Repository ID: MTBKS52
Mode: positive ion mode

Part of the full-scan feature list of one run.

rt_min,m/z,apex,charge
16.18,645.602,3.2e1,-
16.18,730.704,2.9e1,-
16.18,100.007,1.0e1,-
16.19,508.485,5.3e1,-
16.19,674.640,5.2e1,-
16.19,642.581,4.7e1,-
16.19,696.656,2.6e1,-
16.19,664.663,5.8e1,-
16.19,692.689,5.0e1,-
16.19,698.653,3.3e1,-
16.19,663.664,3.0e1,-
16.19,696.627,2.9e1,-
16.19,514.510,2.8e1,-
16.19,707.708,2.6e1,-
16.19,470.466,2.1e1,-
16.19,741.680,1.1e1,-
16.20,534.492,6.2e1,-
16.20,702.672,5.1e1,-
16.20,496.480,4.7e1,-
16.20,336.320,4.4e1,-
16.20,686.653,4.2e1,-
16.20,561.517,3.9e1,-
16.20,629.565,3.6e1,-
16.20,184.883,9.1e0,-
16.21,586.526,4.4e1,-
16.21,545.458,2.4e1,-
16.22,587.515,3.0e1,-
16.22,689.678,2.6e1,-
16.22,186.983,1.8e1,-
16.22,870.776,1.7e1,-
16.22,766.701,1.1e1,-
16.23,652.651,6.1e1,-
16.23,539.524,4.9e1,-
16.23,143.955,3.7e1,-
16.23,615.557,3.6e1,-
16.23,722.696,3.4e1,-
16.23,566.877,3.3e1,-
16.23,599.502,2.5e1,-
16.23,495.465,2.3e1,-
16.24,498.485,3.9e1,-
16.24,607.582,6.6e1,-
16.24,560.507,6.3e1,-
16.24,430.908,5.0e1,-
16.24,184.982,4.7e1,-
16.24,572.508,4.2e1,-
16.24,525.509,3.9e1,-
16.24,484.480,3.7e1,-
16.24,541.543,3.1e1,-
16.25,605.568,6.2e1,-
16.25,706.700,3.8e1,-
16.25,714.684,3.2e1,-
16.25,673.864,9.1e0,-
16.26,534.500,5.7e1,-
16.26,603.556,4.3e1,-
16.26,146.979,3.7e1,-
16.26,506.454,3.7e1,-
16.26,657.594,2.6e1,-
16.26,626.663,2.3e1,-
16.27,508.475,6.0e1,-
16.27,676.666,5.9e1,-
16.27,546.498,5.6e1,-
16.27,583.584,5.1e1,-
16.27,700.654,3.7e1,-
16.27,558.502,3.5e1,-
16.27,139.985,3.5e1,-
16.27,492.449,2.8e1,-
16.27,102.126,1.1e1,-
16.28,672.632,5.5e1,-
16.28,520.487,5.3e1,-
16.28,716.672,4.1e1,-
16.28,659.613,3.8e1,-
16.28,528.527,3.6e1,-
16.28,573.496,3.0e1,-
16.28,671.619,2.9e1,-
16.28,480.452,2.7e1,-
16.28,533.478,2.2e1,-
16.28,634.135,2.1e1,-
16.28,326.875,1.7e1,-
16.28,802.787,1.5e1,-
16.29,609.598,5.7e1,-
16.29,633.140,4.2e1,-
16.30,607.595,5.9e1,-
16.30,645.601,3.5e1,-
16.30,497.487,2.6e1,-
16.30,667.670,2.6e1,-
16.30,740.688,2.0e1,-
16.30,422.332,1.4e1,-
16.30,440.419,1.0e1,-
16.30,642.582,5.3e1,-
16.30,430.914,5.0e1,-
16.30,649.631,4.7e1,-
16.30,663.638,3.8e1,-
16.30,691.668,3.8e1,-
16.30,535.496,3.5e1,-
16.30,703.688,2.4e1,-
16.30,663.455,1.9e1,-
16.30,711.648,1.6e1,-
16.30,456.454,1.5e1,-
16.30,229.133,1.1e1,-
16.30,442.431,8.3e0,-
16.31,619.582,6.2e1,-
16.31,563.524,5.4e1,-
16.31,651.636,4.8e1,-
16.31,143.067,3.4e1,-
16.31,587.524,3.1e1,-
16.31,712.661,2.6e1,-
16.32,574.524,6.8e1,-
16.32,522.491,6.7e1,-
16.32,514.523,3.5e1,-
16.32,657.606,3.2e1,-
16.33,637.626,4.7e1,-
16.33,586.522,4.2e1,-
16.33,698.637,3.1e1,-
16.33,566.879,3.0e1,-
16.33,634.871,2.9e1,-
16.33,721.705,2.3e1,-
16.33,466.425,2.2e1,-
16.33,665.570,1.9e1,-
16.34,600.543,4.5e1,-
16.34,484.481,3.4e1,-
16.34,601.524,3.2e1,-
16.34,507.458,2.5e1,-
16.34,598.517,2.4e1,-
16.34,141.958,2.2e1,-
16.34,748.758,2.1e1,-
16.34,530.467,1.5e1,-
16.35,633.601,6.2e1,-
16.35,676.654,5.7e1,-
16.35,631.584,5.2e1,-
16.35,688.661,4.8e1,-
16.35,555.551,4.6e1,-
16.35,494.457,3.4e1,-
16.35,730.700,2.5e1,-
16.35,638.633,6.4e1,-
16.35,541.539,3.4e1,-
16.35,518.458,3.3e1,-
16.35,706.717,3.3e1,-
16.35,547.492,2.3e1,-
16.35,468.461,1.8e1,-
16.36,652.652,6.4e1,-
16.36,593.563,6.1e1,-
16.36,647.607,4.3e1,-
16.36,544.476,3.0e1,-
16.36,103.955,2.9e1,-
16.36,537.900,1.5e1,-
16.37,534.490,6.0e1,-
16.37,702.668,4.6e1,-
16.37,575.525,4.3e1,-
16.37,561.507,3.6e1,-
16.37,469.916,2.8e1,-
16.37,470.472,2.4e1,-
16.37,421.313,1.7e1,-
16.38,556.569,5.0e1,-
16.38,570.582,4.8e1,-
16.38,512.506,4.8e1,-
16.38,413.262,4.0e1,-
16.38,532.471,4.0e1,-
16.38,497.478,3.2e1,-
16.38,533.489,1.9e1,-
16.38,709.729,1.5e1,-
16.39,526.523,6.4e1,-
16.39,546.491,4.3e1,-
16.39,675.637,3.7e1,-
16.39,487.366,2.5e1,-
16.39,740.709,1.7e1,-
16.40,605.569,6.1e1,-
16.40,430.907,5.3e1,-
16.40,678.674,5.2e1,-
16.40,686.639,5.2e1,-
16.40,663.445,2.3e1,-
16.40,147.932,1.1e1,-
16.41,579.561,6.5e1,-
16.41,595.597,5.5e1,-
16.41,656.611,4.5e1,-
16.41,539.526,4.3e1,-
16.41,498.487,4.3e1,-
16.41,651.636,4.3e1,-
16.41,734.710,3.5e1,-
16.41,338.333,3.2e1,-
16.41,401.936,2.2e1,-
16.41,571.463,1.7e1,-
16.41,649.639,5.3e1,-
16.41,600.532,5.0e1,1
16.41,597.598,3.7e1,-
16.41,547.472,3.3e1,-
16.41,685.632,2.5e1,-
16.41,669.603,2.3e1,-
16.41,100.505,2.2e1,-
16.42,603.548,5.3e1,-
16.42,688.659,5.1e1,-
16.42,498.498,4.3e1,-
16.42,617.560,4.0e1,-
16.42,694.711,3.5e1,-
16.42,506.463,2.8e1,-
16.42,707.705,2.3e1,-
16.43,534.498,5.7e1,-
16.43,494.466,3.8e1,-
16.43,684.624,3.4e1,-
16.43,143.956,2.6e1,-
16.43,521.471,2.6e1,-
